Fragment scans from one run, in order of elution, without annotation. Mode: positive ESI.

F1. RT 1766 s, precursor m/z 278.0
276.1 <27>; 276.3 <1>; 278.0 <100>; 278.2 <18>

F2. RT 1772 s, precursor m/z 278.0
276.1 <21>; 276.3 <3>; 278.0 <100>; 278.2 <21>

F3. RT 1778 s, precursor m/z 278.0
276.2 <35>; 278.0 <100>; 278.2 <18>

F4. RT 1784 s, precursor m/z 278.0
276.2 <27>; 276.5 <8>; 278.0 <100>; 278.2 <13>

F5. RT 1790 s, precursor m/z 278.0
276.1 <3>; 276.4 <15>; 278.1 <100>; 278.3 <37>

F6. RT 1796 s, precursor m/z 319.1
317.2 <97>; 318.9 <22>; 319.1 <100>

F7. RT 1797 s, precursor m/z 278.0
276.1 <44>; 277.7 <26>; 278.2 <100>

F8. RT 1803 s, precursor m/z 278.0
276.1 <38>; 277.9 <63>; 278.2 <100>

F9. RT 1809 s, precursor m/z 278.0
276.1 <10>; 278.2 <100>

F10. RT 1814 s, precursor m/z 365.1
363.2 <5>; 365.2 <100>; 365.3 <11>

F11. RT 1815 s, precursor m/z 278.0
276.1 <3>; 278.0 <100>; 278.2 <27>

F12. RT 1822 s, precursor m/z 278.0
276.1 <51>; 278.1 <100>; 278.2 <36>

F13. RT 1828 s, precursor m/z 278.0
276.1 <37>; 278.1 <100>; 278.3 <4>

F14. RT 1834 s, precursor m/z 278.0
277.1 <100>; 277.8 <4>; 278.1 <17>

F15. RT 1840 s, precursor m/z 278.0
276.1 <11>; 278.1 <100>

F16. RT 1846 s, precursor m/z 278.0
276.1 <34>; 278.1 <100>

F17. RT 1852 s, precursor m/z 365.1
363.2 <100>; 365.2 <74>

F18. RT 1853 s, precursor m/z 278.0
276.1 <100>; 278.0 <80>; 278.2 <74>

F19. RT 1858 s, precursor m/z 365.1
363.2 <67>; 365.2 <100>

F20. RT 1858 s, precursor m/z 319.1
317.2 <31>; 318.8 <100>; 319.2 <81>

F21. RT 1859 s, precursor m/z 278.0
276.1 <29>; 278.0 <100>; 278.2 <93>

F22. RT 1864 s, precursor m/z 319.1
316.6 <33>; 318.8 <100>; 319.2 <48>

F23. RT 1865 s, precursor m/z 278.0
276.0 <13>; 278.1 <100>

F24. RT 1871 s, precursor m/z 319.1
316.6 <100>; 317.2 <10>; 319.2 <97>

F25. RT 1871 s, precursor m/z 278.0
276.0 <14>; 276.2 <6>; 278.1 <100>

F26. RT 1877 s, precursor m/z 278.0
276.1 <41>; 276.4 <5>; 277.9 <100>; 278.4 <19>

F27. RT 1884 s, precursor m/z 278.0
203.9 <3>; 276.1 <60>; 278.0 <100>; 278.2 <39>

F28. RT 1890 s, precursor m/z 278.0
203.9 <3>; 275.0 <15>; 276.2 <19>; 278.1 <100>; 278.3 <15>

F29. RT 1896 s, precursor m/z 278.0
275.0 <12>; 276.1 <10>; 276.4 <3>; 278.1 <100>

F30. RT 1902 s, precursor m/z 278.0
276.1 <39>; 276.4 <3>; 278.1 <100>; 278.3 <8>

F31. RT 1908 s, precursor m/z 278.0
276.1 <43>; 278.2 <100>

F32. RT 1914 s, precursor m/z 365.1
363.0 <65>; 363.3 <56>; 365.1 <100>

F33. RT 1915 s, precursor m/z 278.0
276.0 <25>; 278.2 <100>

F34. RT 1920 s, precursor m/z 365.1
363.1 <70>; 363.3 <17>; 365.2 <100>; 365.4 <19>

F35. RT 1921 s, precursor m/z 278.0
276.0 <37>; 276.2 <3>; 278.2 <100>

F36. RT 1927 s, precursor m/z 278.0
276.0 <51>; 278.2 <100>

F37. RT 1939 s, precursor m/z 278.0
276.1 <17>; 277.7 <13>; 278.0 <100>

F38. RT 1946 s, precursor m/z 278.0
276.2 <29>; 277.7 <7>; 278.1 <100>; 278.4 <19>

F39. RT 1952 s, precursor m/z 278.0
276.2 <73>; 278.1 <100>; 278.4 <34>

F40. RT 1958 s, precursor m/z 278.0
275.3 <51>; 276.2 <100>; 277.7 <40>; 278.0 <36>; 278.3 <34>

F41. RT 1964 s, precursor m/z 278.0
275.3 <27>; 276.2 <100>; 276.3 <12>; 277.7 <21>; 278.2 <83>

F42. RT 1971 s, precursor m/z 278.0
276.1 <100>; 276.3 <26>; 278.2 <93>

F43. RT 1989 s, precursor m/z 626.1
197.0 <43>; 271.0 <100>; 329.1 <81>; 343.2 <47>; 353.3 <54>; 359.1 <41>; 417.2 <40>; 477.2 <65>; 551.3 <48>; 592.2 <39>

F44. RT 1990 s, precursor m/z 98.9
57.9 <100>

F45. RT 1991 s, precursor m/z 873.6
269.0 <48>; 341.2 <100>; 343.1 <66>; 345.2 <43>; 355.4 <48>; 367.1 <46>; 417.2 <49>; 420.0 <57>; 532.3 <51>; 783.6 <67>

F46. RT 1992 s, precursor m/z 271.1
137.2 <22>; 178.8 <100>; 179.3 <5>

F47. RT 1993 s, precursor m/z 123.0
96.0 <1>; 123.3 <100>

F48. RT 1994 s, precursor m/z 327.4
123.3 <20>; 175.1 <22>; 213.1 <29>; 247.1 <20>; 251.1 <37>; 269.1 <27>; 293.2 <21>; 308.2 <32>; 309.2 <79>; 327.2 <100>

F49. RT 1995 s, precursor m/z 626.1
237.1 <57>; 255.1 <52>; 271.0 <90>; 293.1 <56>; 329.2 <65>; 343.2 <84>; 365.2 <68>; 417.2 <54>; 477.2 <58>; 551.2 <100>

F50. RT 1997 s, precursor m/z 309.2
157.1 <59>; 187.2 <42>; 201.3 <37>; 248.9 <41>; 250.1 <28>; 263.1 <86>; 272.1 <48>; 279.9 <100>; 282.3 <39>; 291.2 <53>

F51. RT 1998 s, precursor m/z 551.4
194.9 <26>; 196.9 <39>; 255.1 <95>; 269.1 <29>; 329.1 <35>; 345.1 <100>; 359.1 <14>; 383.2 <23>; 418.3 <35>; 458.3 <48>

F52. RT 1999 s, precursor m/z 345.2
153.2 <20>; 179.1 <15>; 210.9 <15>; 268.0 <19>; 271.1 <100>; 271.5 <14>; 298.9 <14>; 327.3 <21>; 329.1 <17>; 345.1 <49>

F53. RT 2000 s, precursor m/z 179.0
119.2 <8>; 121.3 <9>; 137.2 <100>; 137.6 <14>; 151.1 <25>; 152.2 <7>; 161.2 <46>; 161.5 <11>; 162.1 <12>; 179.1 <68>

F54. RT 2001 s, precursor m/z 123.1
120.1 <1>; 123.3 <100>

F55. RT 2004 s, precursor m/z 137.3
119.4 <100>; 119.9 <9>

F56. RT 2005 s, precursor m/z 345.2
137.1 <35>; 157.1 <38>; 179.2 <58>; 181.0 <38>; 197.0 <53>; 271.1 <100>; 327.2 <100>; 328.3 <36>; 329.1 <81>; 345.2 <89>

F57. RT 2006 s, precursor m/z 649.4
251.0 <61>; 255.1 <47>; 281.1 <46>; 329.2 <88>; 341.1 <50>; 345.1 <56>; 445.1 <44>; 574.3 <58>; 630.3 <100>; 631.2 <55>

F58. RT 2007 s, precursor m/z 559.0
197.1 <75>; 255.1 <60>; 265.1 <73>; 271.1 <100>; 281.1 <93>; 295.1 <67>; 327.1 <82>; 337.2 <85>; 523.4 <64>; 541.3 <61>

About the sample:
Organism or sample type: Heteropterys umbellata
MS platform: Amazon SL (Bruker Daltonics amaZon series)
Preparation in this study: Dried plant material extracted with 80% ethanol. Phenomenex C18 Luna column (250x4.6 mm, 5 um), Bruker Amazon SL ion trap, ESI positive, MRM with diclofenac internal standard.
Extract: 80% ethanol
Method: LC-MS/MS MRM positive mode, ion trap
Material: leaves
Dataset: Quantification and validation (MRM) of analysis - compounds isolated from Heteropterys umbellata (Malpighiaceae)
Tags: Malpighiaceae, Plants, Heteropterys umbellata, Quantification, MRM
